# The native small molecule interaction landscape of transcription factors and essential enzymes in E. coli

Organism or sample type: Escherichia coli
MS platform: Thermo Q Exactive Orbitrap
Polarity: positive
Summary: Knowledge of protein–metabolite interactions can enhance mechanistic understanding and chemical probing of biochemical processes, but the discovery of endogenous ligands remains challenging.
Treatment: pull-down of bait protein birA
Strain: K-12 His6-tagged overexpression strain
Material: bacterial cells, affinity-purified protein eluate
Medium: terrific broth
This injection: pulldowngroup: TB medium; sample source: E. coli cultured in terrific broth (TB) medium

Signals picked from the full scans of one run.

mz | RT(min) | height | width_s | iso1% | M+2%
229.121 | 0.11 | 4.2e4 | 15 | - | -
246.077 | 0.11 | 4.1e4 | 6 | - | -
262.035 | 0.13 | 4.2e4 | 23 | - | -
220.042 | 0.18 | 4.0e4 | 28 | - | -
381.946 | 0.18 | 2.9e4 | 12 | - | -
120.123 | 0.24 | 3.3e4 | 19 | - | -
328.852 | 0.28 | 3.5e4 | 18 | - | -
877.816 | 0.28 | 3.4e4 | 6 | - | -
279.179 | 0.31 | 3.2e4 | 15 | - | -
296.917 | 0.31 | 2.7e4 | 8 | - | -
233.022 | 0.33 | 3.1e4 | 8 | - | -
246.077 | 0.35 | 2.7e4 | 13 | - | -
340.881 | 0.37 | 4.4e4 | 13 | - | -
139.987 | 0.37 | 2.9e4 | 10 | - | -
204.251 | 0.39 | 7.0e4 | 42 | - | -
284.176 | 0.39 | 4.5e4 | 17 | - | -
105.131 | 0.39 | 2.8e4 | 15 | - | -
188.019 | 0.39 | 2.3e4 | 6 | - | -
129.957 | 0.41 | 3.0e4 | 12 | - | -
248.128 | 0.43 | 4.2e4 | 37 | - | -
323.172 | 0.43 | 2.3e4 | 9 | - | -
146.010 | 0.46 | 4.5e4 | 28 | - | -
200.200 | 0.48 | 2.2e4 | 10 | - | -
202.068 | 0.50 | 4.4e4 | 31 | - | -
286.866 | 0.50 | 2.9e4 | 21 | - | -
202.216 | 0.54 | 4.7e4 | 39 | - | -
332.146 | 0.56 | 3.7e4 | 17 | - | -
327.160 | 0.58 | 3.4e4 | 13 | - | -
233.022 | 0.58 | 2.7e4 | 8 | - | -
279.179 | 0.61 | 4.7e4 | 21 | - | -
403.980 | 0.61 | 3.5e4 | 21 | - | -
877.817 | 0.61 | 3.2e4 | 8 | - | -
262.036 | 0.63 | 3.2e4 | 13 | - | -
202.083 | 0.65 | 3.3e4 | 13 | - | -
503.084 | 0.65 | 2.9e4 | 10 | - | -
204.246 | 0.67 | 2.7e4 | 8 | - | -
415.131 | 0.69 | 4.3e4 | 13 | - | -
459.094 | 0.71 | 4.3e4 | 8 | - | -
323.172 | 0.71 | 3.0e4 | 14 | - | -
118.259 | 0.71 | 1.8e4 | 6 | - | -
238.245 | 0.73 | 3.9e4 | 21 | - | -
443.973 | 0.73 | 3.6e4 | 22 | - | -
130.987 | 0.73 | 3.6e4 | 6 | - | -
121.130 | 0.73 | 2.0e4 | 8 | - | -
305.099 | 0.80 | 5.8e4 | 26 | - | -
339.007 | 0.80 | 5.4e4 | 31 | - | -
116.107 | 0.80 | 4.9e4 | 12 | - | -
273.035 | 0.82 | 6.4e4 | 17 | - | -
367.148 | 0.82 | 3.3e4 | 8 | - | -
297.212 | 0.84 | 4.6e4 | 9 | - | -
319.167 | 0.84 | 4.5e4 | 15 | - | -
375.139 | 0.84 | 4.0e4 | 9 | - | -
165.136 | 1.28 | 5.7e4 | 26 | - | -
245.099 | 1.36 | 5.1e4 | 12 | - | -
356.855 | 1.38 | 6.5e4 | 12 | - | -
384.011 | 1.38 | 5.4e4 | 15 | - | -
537.981 | 1.40 | 5.5e4 | 7 | - | -
220.894 | 1.40 | 5.4e4 | 9 | - | -
202.216 | 1.44 | 4.9e4 | 11 | - | -
164.920 | 1.46 | 6.4e4 | 7 | - | -
184.188 | 1.48 | 6.5e4 | 18 | - | -
341.995 | 1.48 | 5.0e4 | 21 | - | -
112.073 | 1.52 | 5.2e4 | 15 | - | -
111.065 | 1.56 | 4.9e4 | 25 | - | -
258.216 | 1.58 | 5.9e4 | 30 | - | -
132.138 | 1.63 | 5.3e4 | 11 | - | -
293.243 | 1.65 | 5.3e4 | 14 | - | -
302.004 | 1.67 | 5.8e4 | 33 | - | -
742.755 | 1.69 | 5.7e4 | 15 | - | -
408.868 | 1.71 | 5.4e4 | 15 | - | -
184.188 | 1.71 | 3.1e4 | 9 | - | -
968.773 | 1.75 | 4.8e4 | 15 | - | -
1074.736 | 1.75 | 4.3e4 | 11 | - | -
976.663 | 1.75 | 3.8e4 | 15 | - | -
460.839 | 1.75 | 3.5e4 | 8 | - | -
261.883 | 1.77 | 7.1e4 | 46 | - | -
108.081 | 1.77 | 4.8e4 | 18 | - | -
164.920 | 1.79 | 4.5e4 | 18 | - | -
448.861 | 1.81 | 3.6e4 | 10 | - | -
877.817 | 1.84 | 4.2e4 | 15 | - | -
165.136 | 1.90 | 3.2e4 | 9 | - | -
118.020 | 1.90 | 3.1e4 | 20 | - | -
190.953 | 1.92 | 4.8e4 | 10 | - | -
139.987 | 1.92 | 4.1e4 | 24 | - | -
1052.755 | 1.94 | 5.5e4 | 14 | - | -
224.257 | 1.94 | 4.0e4 | 23 | - | -
158.986 | 1.98 | 5.1e4 | 36 | - | -
319.188 | 2.03 | 5.6e4 | 24 | - | -
222.889 | 2.03 | 3.4e4 | 12 | - | -
146.153 | 2.03 | 2.5e4 | 6 | - | -
327.855 | 2.07 | 4.6e4 | 15 | - | -
235.332 | 2.09 | 6.6e4 | 13 | - | -
260.886 | 2.09 | 6.0e4 | 60 | - | -
117.959 | 2.09 | 3.7e4 | 14 | - | -
118.225 | 2.11 | 3.2e4 | 6 | - | -
326.858 | 2.13 | 6.7e4 | 47 | - | -
160.901 | 2.13 | 4.7e4 | 35 | - | -
222.962 | 2.13 | 3.5e4 | 8 | - | -
498.793 | 2.16 | 3.6e4 | 21 | - | -
396.847 | 2.18 | 5.6e4 | 32 | - | -
196.070 | 2.20 | 6.7e4 | 14 | - | -
302.034 | 2.20 | 6.1e4 | 77 | - | -
241.231 | 2.20 | 4.5e4 | 17 | - | -
877.818 | 2.20 | 4.1e4 | 13 | - | -
201.069 | 2.20 | 3.8e4 | 23 | - | -
462.818 | 2.20 | 3.3e4 | 17 | - | -
334.873 | 2.26 | 4.7e4 | 22 | - | -
202.083 | 2.26 | 4.0e4 | 32 | - | -
238.246 | 2.28 | 4.4e4 | 17 | - | -
238.245 | 2.31 | 5.3e4 | 10 | - | -
233.043 | 2.31 | 4.4e4 | 37 | - | -
146.925 | 2.33 | 5.6e4 | 38 | - | -
273.035 | 2.33 | 3.7e4 | 13 | - | -
327.856 | 2.35 | 2.6e4 | 9 | - | -
222.962 | 2.37 | 4.3e4 | 26 | - | -
486.863 | 2.39 | 3.9e4 | 17 | - | -
258.023 | 2.39 | 3.6e4 | 8 | - | -
367.148 | 2.39 | 3.2e4 | 9 | - | -
105.131 | 2.41 | 3.7e4 | 9 | - | -
279.264 | 2.45 | 3.5e4 | 10 | - | -
519.997 | 2.45 | 3.4e4 | 14 | - | -
198.039 | 2.48 | 4.2e4 | 35 | - | -
242.028 | 2.50 | 6.6e4 | 69 | - | -
156.917 | 2.50 | 4.0e4 | 10 | - | -
319.188 | 2.50 | 3.9e4 | 27 | - | -
176.057 | 2.54 | 5.3e4 | 44 | - | -
152.070 | 2.56 | 4.1e4 | 17 | - | -
575.915 | 2.56 | 3.6e4 | 14 | - | -
202.975 | 2.58 | 3.9e4 | 18 | - | -
201.069 | 2.60 | 4.5e4 | 31 | - | -
1391.371 | 2.60 | 4.5e4 | 46 | - | -
669.924 | 2.60 | 4.1e4 | 21 | - | -
146.153 | 2.63 | 4.8e4 | 36 | - | -
218.045 | 2.63 | 4.2e4 | 10 | - | -
261.884 | 2.63 | 4.2e4 | 9 | - | -
180.101 | 2.65 | 4.7e4 | 14 | - | -
169.026 | 2.65 | 3.6e4 | 10 | - | -
202.216 | 2.67 | 4.9e4 | 28 | - | -
877.817 | 2.67 | 3.9e4 | 17 | - | -
224.257 | 2.69 | 4.2e4 | 36 | - | -
329.246 | 2.69 | 3.6e4 | 12 | - | -
139.987 | 2.71 | 4.6e4 | 13 | - | -
476.007 | 2.73 | 4.8e4 | 8 | - | -
111.092 | 2.73 | 2.7e4 | 9 | - | -
263.069 | 2.75 | 4.3e4 | 35 | - | -
203.242 | 2.80 | 6.1e4 | 32 | - | -
363.197 | 2.80 | 3.9e4 | 12 | - | -
118.259 | 2.80 | 2.6e4 | 22 | - | -
498.014 | 2.82 | 4.3e4 | 12 | - | -
205.050 | 2.82 | 3.5e4 | 19 | - | -
457.996 | 2.82 | 3.4e4 | 12 | - | -
509.140 | 2.82 | 3.0e4 | 9 | - | -
295.168 | 2.86 | 3.8e4 | 12 | - | -
415.131 | 2.86 | 3.5e4 | 10 | - | -
531.148 | 2.88 | 5.5e4 | 14 | - | -
116.107 | 2.88 | 3.4e4 | 12 | - | -
152.070 | 2.93 | 5.7e4 | 14 | - | -
338.009 | 2.95 | 6.3e4 | 36 | - | -
117.959 | 2.95 | 5.8e4 | 70 | - | -
403.980 | 2.95 | 5.5e4 | 13 | - | -
159.149 | 2.95 | 4.6e4 | 47 | - | -
218.045 | 2.97 | 4.9e4 | 15 | - | -
443.973 | 2.99 | 4.1e4 | 22 | - | -
509.140 | 2.99 | 3.8e4 | 20 | - | -
329.246 | 3.01 | 6.0e4 | 13 | - | -
176.057 | 3.03 | 3.6e4 | 13 | - | -
319.188 | 3.07 | 4.9e4 | 12 | - | -
146.153 | 3.07 | 3.7e4 | 19 | - | -
314.902 | 3.07 | 3.5e4 | 8 | - | -
575.111 | 3.12 | 6.4e4 | 37 | - | -
260.063 | 3.14 | 4.4e4 | 12 | - | -
292.180 | 3.16 | 4.6e4 | 8 | - | -
363.196 | 3.16 | 3.9e4 | 15 | - | -
415.131 | 3.18 | 5.2e4 | 29 | - | -
317.218 | 3.18 | 4.0e4 | 10 | - | -
329.246 | 3.20 | 4.9e4 | 18 | - | -
240.221 | 3.20 | 4.0e4 | 13 | - | -
137.115 | 3.25 | 6.3e4 | 38 | - | -
217.084 | 3.25 | 5.9e4 | 28 | - | -
603.952 | 3.25 | 3.0e4 | 9 | - | -
152.070 | 3.27 | 4.5e4 | 8 | - | -
279.263 | 3.27 | 3.5e4 | 13 | - | -
234.076 | 3.29 | 4.3e4 | 18 | - | -
309.168 | 3.35 | 6.3e4 | 28 | - | -
117.986 | 3.37 | 5.0e4 | 37 | - | -
1391.374 | 3.37 | 4.9e4 | 32 | - | -
158.985 | 3.39 | 4.6e4 | 17 | - | -
402.295 | 3.39 | 4.3e4 | 9 | - | -
241.230 | 3.44 | 4.4e4 | 9 | - | -
204.250 | 3.46 | 6.8e4 | 22 | - | -
709.185 | 3.46 | 6.2e4 | 205 | - | -
143.154 | 3.46 | 3.9e4 | 12 | - | -
469.276 | 3.50 | 5.0e4 | 6 | - | -
186.911 | 3.52 | 5.0e4 | 32 | - | -
180.101 | 3.54 | 6.6e4 | 28 | - | -
224.257 | 3.54 | 4.1e4 | 23 | - | -
302.228 | 3.54 | 3.9e4 | 9 | - | -
470.151 | 3.54 | 3.2e4 | 9 | - | -
184.888 | 3.59 | 3.7e4 | 12 | - | -
155.117 | 3.63 | 5.6e4 | 15 | - | -
